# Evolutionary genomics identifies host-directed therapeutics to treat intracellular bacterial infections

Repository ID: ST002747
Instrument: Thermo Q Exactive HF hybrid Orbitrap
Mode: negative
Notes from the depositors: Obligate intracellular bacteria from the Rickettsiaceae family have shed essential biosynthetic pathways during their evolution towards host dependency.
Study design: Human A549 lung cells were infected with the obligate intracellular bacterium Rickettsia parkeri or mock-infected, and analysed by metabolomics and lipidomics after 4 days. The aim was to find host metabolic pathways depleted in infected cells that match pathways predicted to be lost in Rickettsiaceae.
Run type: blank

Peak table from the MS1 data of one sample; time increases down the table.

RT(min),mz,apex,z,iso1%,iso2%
6.67,882.462,2.0e5,-,-,-
6.67,337.237,1.9e5,-,-,-
6.67,332.271,1.9e5,-,-,-
6.67,365.267,1.8e5,-,-,-
6.67,934.566,1.6e5,-,-,-
6.67,509.376,1.4e5,-,-,-
6.68,516.406,2.1e5,-,-,-
6.68,445.354,1.8e5,-,-,-
6.68,276.992,1.3e5,-,-,-
6.69,637.505,1.8e5,-,-,-
6.69,663.632,1.5e5,-,-,-
6.69,465.323,1.4e5,-,-,-
6.69,664.310,1.4e5,-,-,-
6.69,510.350,9.0e4,-,-,-
6.70,802.355,1.9e5,-,-,-
6.72,841.411,1.5e5,-,-,-
6.72,880.371,8.3e4,-,-,-
6.72,390.294,6.8e4,-,-,-
6.73,885.436,9.8e4,-,-,-
6.73,850.410,1.6e5,1,43,-
6.77,830.333,1.5e5,-,-,-
6.77,839.395,8.6e4,-,-,-
6.77,786.360,6.8e4,-,-,-
6.77,359.153,6.4e4,-,-,-
6.78,910.366,7.1e4,-,-,-
6.78,277.181,7.6e4,-,-,-
6.78,704.556,7.6e4,-,-,-
6.79,810.405,2.1e5,1,49,-
6.79,702.382,1.1e5,-,-,-
6.79,243.953,6.8e4,-,-,-
6.80,811.364,2.1e5,1,39,-
6.80,796.389,1.5e5,1,42,-
6.80,285.271,7.6e4,-,-,-
6.80,307.077,6.9e4,-,-,-
6.80,834.416,6.9e4,-,-,-
6.80,410.409,1.5e5,-,-,-
6.80,515.447,1.0e5,-,-,-
6.80,709.564,8.9e4,-,-,-
6.80,251.202,8.7e4,-,-,-
6.80,689.537,8.5e4,-,-,-
6.81,402.294,9.4e4,-,-,-
6.82,748.367,1.9e5,1,48,-
6.82,777.319,1.5e5,-,-,-
6.82,696.344,1.2e5,-,-,-
6.82,267.197,1.1e5,-,-,-
6.82,256.083,1.1e5,-,-,-
6.82,709.531,8.7e4,-,-,-
6.83,633.620,1.3e5,-,-,-
6.83,853.327,1.1e5,-,-,-
6.83,390.294,9.1e4,-,-,-
6.83,639.521,1.7e5,-,-,-
6.83,440.998,1.2e5,-,-,-
6.84,806.335,3.0e5,1,33,-
6.84,852.324,1.7e5,-,-,-
6.84,762.383,1.1e5,-,-,-
6.84,329.249,1.0e5,-,-,-
6.84,634.506,9.4e4,-,-,-
6.85,299.259,8.6e4,-,-,-
6.85,413.003,6.9e4,-,-,-
6.86,623.491,8.4e4,-,-,-
6.87,510.349,7.9e4,-,-,-
6.87,483.328,7.7e4,-,-,-
6.88,421.299,1.2e5,-,-,-
6.88,840.414,8.8e4,-,-,-
6.89,841.411,2.1e5,1,51,-
6.89,803.346,1.0e5,-,-,-
6.89,558.329,7.8e4,-,-,-
6.90,649.540,1.7e5,-,-,-
6.90,854.430,1.4e5,-,-,-
6.90,311.296,1.2e5,-,-,-
6.90,554.479,1.1e5,-,-,-
6.90,821.424,1.0e5,-,-,-
6.90,333.280,9.0e4,-,-,-
6.90,355.188,8.0e4,-,-,-
6.90,517.300,7.7e4,-,-,-
6.90,894.655,6.9e4,-,-,-
6.90,375.985,6.9e4,-,-,-
6.90,734.373,6.5e4,-,-,-
6.91,622.520,2.6e5,1,34,-
6.91,646.566,2.6e5,-,-,-
6.91,822.379,2.2e5,-,-,-
6.91,557.454,2.0e5,-,-,-
6.91,898.331,1.7e5,-,-,-
6.91,904.289,1.5e5,-,-,-
6.91,894.259,1.4e5,-,-,-
6.91,440.998,1.0e5,-,-,-
6.91,439.284,9.4e4,-,-,-
6.91,586.328,8.7e4,-,-,-
6.91,691.551,8.4e4,-,-,-
6.91,396.146,7.9e4,-,-,-
6.91,337.237,7.3e4,-,-,-
6.91,652.565,1.7e5,-,-,-
6.91,633.344,1.6e5,-,-,-
6.91,700.414,1.6e5,1,57,-
6.91,823.618,1.4e5,-,-,-
6.91,741.321,1.3e5,-,-,-
6.91,632.550,1.2e5,-,-,-
6.91,331.000,9.3e4,-,-,-
6.91,640.525,8.7e4,-,-,-
6.91,370.244,7.9e4,-,-,-
6.91,405.268,7.5e4,-,-,-
6.92,565.440,2.7e5,1,44,40
6.92,602.530,2.3e5,-,-,-
6.92,563.553,2.2e5,1,49,-
6.92,638.509,7.8e4,-,-,-
6.93,784.353,2.3e5,-,-,-
6.93,559.347,1.8e5,1,50,-
6.93,852.340,1.7e5,-,-,-
6.93,305.023,1.1e5,-,-,-
6.93,627.522,9.4e4,-,-,-
6.93,467.304,9.0e4,-,-,-
6.93,774.324,8.5e4,-,-,-
6.93,666.541,8.1e4,-,-,-
6.93,266.151,8.0e4,-,-,-
6.93,572.469,7.4e4,-,-,-
6.93,328.169,6.8e4,-,-,-
6.93,301.795,1.8e5,-,-,-
6.93,781.571,1.7e5,-,-,-
6.93,676.393,1.5e5,-,-,-
6.93,592.459,1.4e5,-,-,-
6.93,781.354,1.2e5,-,-,-
6.93,445.222,1.2e5,-,-,-
6.93,425.291,6.7e4,-,-,-
6.94,625.581,1.7e5,-,-,-
6.94,575.469,1.2e5,-,-,-
6.95,780.394,1.9e5,1,35,-
6.95,664.310,7.0e4,-,-,-
6.95,493.357,8.8e4,-,-,-
6.96,390.295,8.9e4,-,-,-
6.96,739.348,6.5e4,-,-,-
6.96,840.399,8.1e4,-,-,-
6.96,284.991,6.8e4,-,-,-
6.97,379.269,7.8e4,-,-,-
6.97,310.283,6.4e4,-,-,-
6.98,839.395,1.5e5,-,-,-
6.99,1190.282,9.3e4,-,-,-
7.00,813.380,1.8e5,1,48,-
7.01,829.375,2.0e5,1,45,-
7.01,662.538,1.0e5,-,-,-
7.01,223.028,7.4e4,-,-,-
7.01,1191.281,1.2e5,1,82,81
7.01,501.134,6.4e4,-,-,-
7.02,762.384,1.3e5,-,-,-
7.02,755.337,2.9e5,1,34,-
7.04,443.338,6.8e4,-,-,-
7.04,914.435,8.0e4,-,-,-
7.05,765.403,6.9e4,-,-,-
7.07,737.595,9.5e4,-,-,-
7.07,379.280,6.7e4,-,-,-
7.09,402.294,7.7e4,-,-,-
7.09,764.399,2.0e5,-,-,-
7.10,361.126,7.8e4,-,-,-
7.11,681.568,1.7e5,-,-,-
7.11,705.556,1.7e5,-,-,-
7.11,706.559,1.4e5,-,-,-
7.12,703.553,1.3e5,-,-,-
7.13,586.328,2.5e5,-,-,-
7.13,520.410,1.5e5,-,-,-
7.13,292.192,2.2e5,-,-,-
7.13,676.393,2.1e5,-,-,-
7.13,307.077,1.9e5,-,-,-
7.13,316.104,1.4e5,-,-,-
7.14,824.420,2.8e5,-,-,-
7.14,310.202,2.5e5,-,-,-
7.14,708.528,1.7e5,-,-,-
7.15,858.408,2.9e5,-,-,-
7.15,403.307,2.5e5,-,-,-
7.15,823.617,2.2e5,-,-,-
7.15,338.197,1.9e5,-,-,-
7.15,395.389,2.8e5,-,-,-
7.15,221.154,2.8e5,-,-,-
7.15,445.260,2.5e5,-,-,-
7.15,665.537,1.6e5,-,-,-
7.16,897.474,2.8e5,-,-,-
7.16,262.021,2.3e5,-,-,-
7.16,291.007,2.3e5,-,-,-
7.16,378.153,2.1e5,-,-,-
7.16,434.338,2.0e5,-,-,-
7.16,244.064,2.0e5,-,-,-
7.16,289.087,1.8e5,-,-,-
7.17,819.641,2.8e5,-,-,-
7.17,352.213,2.2e5,-,-,-
7.17,840.414,2.9e5,-,-,-
7.17,283.256,2.6e5,-,-,-
7.17,368.247,2.6e5,-,-,-
7.17,706.356,1.7e5,-,-,-
7.18,610.561,2.1e5,-,-,-
7.18,250.145,1.8e5,-,-,-
7.19,469.426,3.0e5,-,-,-
7.19,759.403,2.1e5,-,-,-
7.19,459.327,2.0e5,-,-,-
7.20,437.291,1.9e5,-,-,-
7.20,491.408,1.4e5,-,-,-
7.20,267.197,1.3e5,-,-,-
7.22,520.410,1.2e5,-,-,-
7.22,587.427,1.6e5,-,-,-
7.22,795.597,9.9e4,-,-,-
7.24,858.365,7.3e4,-,-,-
7.24,692.341,1.1e5,-,-,-
7.24,366.993,7.4e4,-,-,-
7.24,493.499,7.0e4,-,-,-
7.25,323.186,1.0e5,-,-,-
7.25,308.268,9.4e4,-,-,-
7.25,704.557,8.1e4,-,-,-
7.25,375.985,7.3e4,-,-,-
7.26,821.424,8.8e4,-,-,-
7.26,840.398,7.8e4,-,-,-
7.26,664.553,7.3e4,-,-,-
7.26,440.310,6.5e4,-,-,-
7.27,557.491,1.1e5,-,-,-
7.27,686.538,8.6e4,-,-,-
7.27,689.537,8.0e4,-,-,-
7.27,758.429,8.1e4,-,-,-
7.27,558.329,6.6e4,-,-,-
7.28,839.395,2.0e5,-,-,-
7.28,895.458,1.6e5,1,61,-
7.28,872.421,8.1e4,-,-,-
7.29,764.399,7.8e4,-,-,-
7.30,510.351,8.5e4,-,-,-
7.31,370.244,6.6e4,-,-,-
7.31,743.617,1.1e5,-,-,-
7.31,329.249,1.0e5,-,-,-
7.32,333.280,1.1e5,-,-,-
7.32,781.571,1.3e5,-,-,-
7.33,740.643,2.6e5,-,-,-
7.33,501.469,1.7e5,-,-,-
7.33,405.268,1.7e5,-,-,-
7.33,595.543,1.6e5,-,-,-
7.33,700.414,1.5e5,-,-,-
7.33,577.415,1.5e5,-,-,-
7.33,375.275,1.3e5,-,-,-
7.34,445.222,3.0e5,-,-,-
7.34,409.245,2.1e5,-,-,-
7.34,337.205,1.6e5,-,-,-
7.34,413.291,1.4e5,-,-,-
7.35,276.992,2.2e5,-,-,-
7.35,786.283,2.2e5,-,-,-
7.35,680.556,2.0e5,-,-,-
7.35,440.998,1.7e5,-,-,-
7.35,387.026,1.7e5,-,-,-
7.35,475.406,1.2e5,-,-,-
7.35,339.327,2.9e5,-,-,-
7.35,221.154,2.8e5,-,-,-
7.35,291.008,2.6e5,-,-,-
7.35,665.538,2.5e5,-,-,-
7.35,692.540,2.4e5,-,-,-
7.35,262.021,2.3e5,-,-,-
7.35,1032.548,2.3e5,-,-,-
7.35,788.281,1.8e5,-,-,-
7.35,609.558,1.5e5,-,-,-
7.36,236.105,2.9e5,-,-,-
7.36,381.374,2.8e5,-,-,-
7.36,543.443,2.5e5,-,-,-
7.36,365.267,1.9e5,-,-,-
7.36,455.014,1.9e5,-,-,-
7.36,465.325,1.8e5,-,-,-
7.36,405.304,1.7e5,-,-,-
7.36,277.217,1.7e5,-,-,-
7.36,277.181,1.3e5,-,-,-
7.37,292.192,2.7e5,-,-,-
7.37,241.217,2.7e5,-,-,-
7.37,692.341,2.5e5,-,-,-
7.37,790.389,2.5e5,-,-,-
7.37,763.578,2.2e5,-,-,-
7.37,374.273,2.1e5,-,-,-
7.37,459.328,2.1e5,-,-,-
7.37,337.236,2.0e5,-,-,-
7.37,344.979,1.6e5,-,-,-
7.37,402.006,1.6e5,-,-,-
7.37,279.164,1.2e5,-,-,-
7.38,311.295,2.7e5,-,-,-
7.38,269.249,2.7e5,-,-,-
7.38,368.362,2.6e5,-,-,-
7.38,837.417,2.3e5,-,-,-
7.38,267.233,2.2e5,-,-,-
7.38,789.478,2.1e5,-,-,-
7.38,619.463,2.1e5,-,-,-
7.38,830.388,1.9e5,-,-,-
7.38,305.023,1.9e5,-,-,-
7.38,1018.296,1.8e5,-,-,-
7.38,332.270,1.8e5,-,-,-
7.38,397.226,1.6e5,-,-,-
7.38,340.203,2.5e5,-,-,-
7.38,1018.533,2.3e5,-,-,-
7.38,805.625,1.9e5,-,-,-
7.38,375.179,1.8e5,-,-,-
7.39,676.393,1.6e5,-,-,-
7.39,355.187,1.2e5,-,-,-
7.40,762.403,1.4e5,-,-,-
7.40,599.525,1.3e5,-,-,-
7.40,482.333,1.0e5,-,-,-
7.42,800.430,1.1e5,-,-,-
7.43,691.549,1.0e5,-,-,-
7.43,327.180,6.6e4,-,-,-
7.44,858.365,1.9e5,1,31,-
7.44,441.322,6.6e4,-,-,-
7.45,390.001,6.7e4,-,-,-
7.46,838.435,1.4e5,-,-,-
7.46,308.267,6.5e4,-,-,-
7.46,466.303,2.2e5,-,-,-
7.46,730.412,7.9e4,-,-,-
7.46,373.260,6.4e4,-,-,-
7.47,1264.300,8.1e4,-,-,-
7.47,295.264,6.5e4,-,-,-
7.48,839.395,2.0e5,-,-,-
7.48,776.399,1.9e5,-,-,-
7.48,824.421,1.1e5,1,62,-
7.48,862.447,8.8e4,-,-,-
7.48,640.524,8.0e4,-,-,-
7.48,689.537,9.9e4,-,-,-
7.48,691.547,6.7e4,-,-,-
7.49,299.259,9.0e4,-,-,-
7.49,374.273,7.6e4,-,-,-
7.49,390.294,7.5e4,-,-,-
7.49,1265.300,9.9e4,1,114,-
7.49,790.416,9.3e4,-,-,-
7.49,627.522,8.0e4,-,-,-
7.50,418.326,1.8e5,-,-,-
7.50,223.028,8.8e4,-,-,-
7.50,379.269,8.8e4,-,-,-
7.51,423.276,9.3e4,-,-,-
7.51,880.356,1.6e5,-,-,-
7.51,396.146,8.0e4,-,-,-
7.51,257.239,7.8e4,-,-,-
7.51,611.490,7.5e4,-,-,-
7.52,682.571,1.1e5,-,-,-
7.52,402.294,9.4e4,-,-,-
7.52,691.541,7.2e4,-,-,-
7.53,834.366,2.4e5,-,-,-
7.53,405.304,9.2e4,-,-,-
7.53,720.724,8.5e4,-,-,-
7.53,310.283,7.9e4,-,-,-
7.53,886.440,1.0e5,-,-,-
7.53,790.480,8.6e4,-,-,-
7.54,805.351,1.3e5,-,-,-
7.54,634.506,8.5e4,-,-,-
7.54,882.463,7.7e4,-,-,-
7.54,869.442,1.1e5,-,-,-
7.54,835.370,1.1e5,-,-,-
7.54,402.006,9.5e4,-,-,-
7.54,398.291,9.0e4,-,-,-
7.54,849.454,7.7e4,-,-,-
7.54,689.537,7.5e4,-,-,-
7.54,377.287,6.8e4,-,-,-
7.55,885.437,2.8e5,-,-,-
7.56,786.461,2.4e5,1,43,-
7.57,390.295,7.7e4,-,-,-
7.57,780.397,1.0e5,-,-,-
7.57,831.377,7.7e4,-,-,-
7.58,677.538,1.2e5,-,-,-
7.58,675.667,1.2e5,1,60,-
7.58,926.362,9.3e4,-,-,-
7.58,776.419,8.5e4,-,-,-
7.58,467.304,7.6e4,-,-,-
7.59,437.437,2.1e5,1,33,-
7.59,809.384,9.7e4,-,-,-
7.59,802.355,6.5e4,-,-,-
7.59,253.144,6.5e4,-,-,-
7.60,779.394,2.5e5,-,-,-
7.60,826.400,2.2e5,1,39,-
7.60,850.410,1.9e5,1,51,-
7.60,666.541,9.4e4,-,-,-
7.60,808.426,7.5e4,-,-,-
7.60,591.585,7.3e4,-,-,-
7.61,656.587,2.2e5,1,28,-
7.61,812.384,1.4e5,1,58,-
7.61,762.403,7.8e4,-,-,-
7.61,680.594,6.5e4,-,-,-
7.61,653.612,6.5e4,-,-,-
7.61,691.550,9.5e4,-,-,-
7.62,751.568,1.9e5,1,61,-
7.62,692.342,6.6e4,-,-,-
7.63,675.617,2.0e5,1,67,-
7.63,626.508,8.4e4,-,-,-
7.63,629.559,1.4e5,1,54,-
7.63,634.590,1.4e5,1,47,-
7.63,705.576,1.1e5,-,-,-
7.63,568.495,7.5e4,-,-,-
7.63,582.511,6.6e4,-,-,-
7.63,577.415,7.3e4,-,-,-
7.63,638.509,6.6e4,-,-,-
7.63,295.264,6.5e4,-,-,-
7.64,727.622,1.0e5,-,-,-
7.64,585.486,1.3e5,-,-,-
7.65,843.652,6.6e4,-,-,-
7.65,867.427,1.0e5,1,41,-
7.67,857.406,1.8e5,1,39,-
7.67,841.411,1.6e5,1,56,-
7.67,795.597,7.6e4,-,-,-
7.68,757.633,8.8e4,-,-,-
7.68,790.415,1.2e5,1,48,-
7.69,704.556,6.8e4,-,-,-
7.70,691.543,8.1e4,-,-,-
7.71,784.372,2.1e5,1,20,-
7.71,560.350,7.4e4,-,-,-
7.71,311.975,7.7e4,-,-,-
7.74,792.431,1.4e5,-,-,-
7.75,731.617,8.9e4,-,-,-
7.75,765.626,6.4e4,-,-,-
7.75,925.506,1.2e5,-,-,-
